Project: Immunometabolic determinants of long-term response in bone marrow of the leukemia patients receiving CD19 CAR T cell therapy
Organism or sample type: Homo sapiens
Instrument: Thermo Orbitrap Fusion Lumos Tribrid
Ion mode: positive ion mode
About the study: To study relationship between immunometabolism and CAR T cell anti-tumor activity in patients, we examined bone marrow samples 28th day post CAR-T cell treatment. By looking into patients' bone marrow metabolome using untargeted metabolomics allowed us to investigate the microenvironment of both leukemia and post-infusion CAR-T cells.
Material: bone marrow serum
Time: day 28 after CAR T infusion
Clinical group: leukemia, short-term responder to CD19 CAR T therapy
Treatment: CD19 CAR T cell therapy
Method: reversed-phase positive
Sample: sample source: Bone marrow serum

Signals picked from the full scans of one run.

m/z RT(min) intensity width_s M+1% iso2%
139.9872 5.64 6.3e5 6 - -
376.2330 5.65 6.6e5 2 - -
125.0509 5.67 2.3e6 3 - -
143.0615 5.67 2.0e6 3 10 -
140.9820 5.68 1.5e6 3 - -
196.0968 5.69 1.3e6 2 - -
179.0704 5.69 6.6e5 2 - -
145.0352 5.71 7.0e5 7 - -
243.1830 5.72 3.8e6 2 34 -
485.3585 5.72 1.6e6 2 - -
188.0918 5.72 8.4e5 3 - -
157.0835 5.72 7.6e5 4 - -
169.0971 5.73 3.9e6 3 9 -
191.0791 5.73 3.5e6 2 9 -
152.0706 5.73 2.5e6 3 9 -
277.0299 5.73 7.7e5 2 - -
140.9820 5.74 1.6e6 2 - -
137.9869 5.75 2.3e6 4 - -
138.9860 5.75 2.0e6 5 - -
132.0804 5.75 1.6e6 2 - -
125.9862 5.75 1.4e6 3 - -
141.9585 5.75 9.1e5 4 - -
130.9664 5.75 6.9e5 8 - -
126.1363 5.76 8.4e5 3 - -
265.5779 5.76 7.4e5 3 - -
130.0650 5.76 4.4e6 3 6 -
944.3582 5.76 3.4e6 2 50 14
143.0728 5.76 3.3e6 2 8 -
117.0571 5.76 2.5e6 2 - -
142.0650 5.76 2.3e6 2 8 -
409.1871 5.76 2.2e6 2 - -
160.0756 5.76 1.9e6 2 - -
115.0541 5.76 1.6e6 2 - -
206.0943 5.76 1.4e6 2 - -
472.6828 5.76 1.4e6 2 34 -
227.0791 5.76 1.3e6 2 - -
189.0684 5.76 9.9e5 3 - -
221.0921 5.76 9.6e5 3 - -
471.1138 5.76 7.3e5 2 - -
346.2223 5.77 1.2e6 3 - -
221.1699 5.77 1.0e6 2 - -
367.1498 5.77 8.1e5 3 - -
126.0913 5.80 2.5e6 3 6 -
143.0395 5.80 1.0e6 10 - -
126.1364 5.80 9.2e5 5 - -
232.0640 5.80 8.4e5 3 - -
207.1104 5.80 6.9e5 2 - -
153.9978 5.83 1.6e6 65 - -
164.9941 5.83 7.7e5 36 - -
125.9862 5.84 1.5e6 5 - -
128.9507 5.84 1.2e6 5 - -
122.0964 5.84 6.3e5 7 - -
190.9931 5.85 5.4e6 50 - -
162.9982 5.85 4.2e6 26 - -
281.1133 5.85 3.8e6 3 13 -
137.9870 5.85 2.3e6 3 - -
113.9636 5.85 2.2e6 5 - -
170.1176 5.85 1.7e6 3 - -
296.1496 5.85 1.2e6 2 - -
145.0352 5.85 7.7e5 7 - -
130.9664 5.85 6.9e5 10 - -
120.0236 5.85 6.5e5 11 - -
130.0079 5.86 1.3e6 8 - -
265.5780 5.87 8.0e5 3 - -
194.1152 5.88 2.2e6 2 - -
155.1066 5.89 4.9e6 3 10 -
334.1864 5.89 3.8e6 5 14 -
109.1012 5.89 2.7e6 3 10 -
118.0651 5.89 1.9e6 2 9 -
136.1121 5.89 1.5e6 3 - -
142.0862 5.89 1.4e6 2 - -
173.1296 5.89 1.0e6 3 - -
126.1364 5.89 8.6e5 3 - -
140.9820 5.90 1.4e6 3 15 -
128.9507 5.90 1.1e6 3 - -
141.9588 5.90 8.3e5 5 - -
114.0913 5.90 7.0e5 3 - -
210.0737 5.90 6.3e5 2 - -
137.9871 5.92 2.0e6 6 - -
261.1314 5.92 1.5e6 5 9 -
284.2070 5.92 1.5e6 3 - -
261.1446 5.92 1.1e6 2 - -
169.9774 5.92 8.1e5 35 - -
239.1492 5.93 3.0e6 4 11 -
208.1165 5.93 9.1e5 3 - -
126.1364 5.93 8.7e5 2 - -
293.1915 5.93 7.9e5 2 - -
316.1758 5.93 6.3e5 5 16 -
128.9509 5.94 1.0e6 2 - -
155.0893 5.95 1.1e6 3 - -
146.0601 5.95 8.2e5 2 - -
125.0516 5.96 2.4e6 2 - -
580.1764 5.96 1.5e6 3 20 -
413.1432 5.96 7.4e5 2 - -
403.1478 5.97 5.6e6 3 18 -
206.0956 5.97 4.4e6 3 24 -
182.0986 5.97 4.0e6 3 19 -
287.1310 5.97 4.0e6 2 37 -
202.5787 5.97 4.0e6 3 - -
425.1734 5.97 3.4e6 3 - -
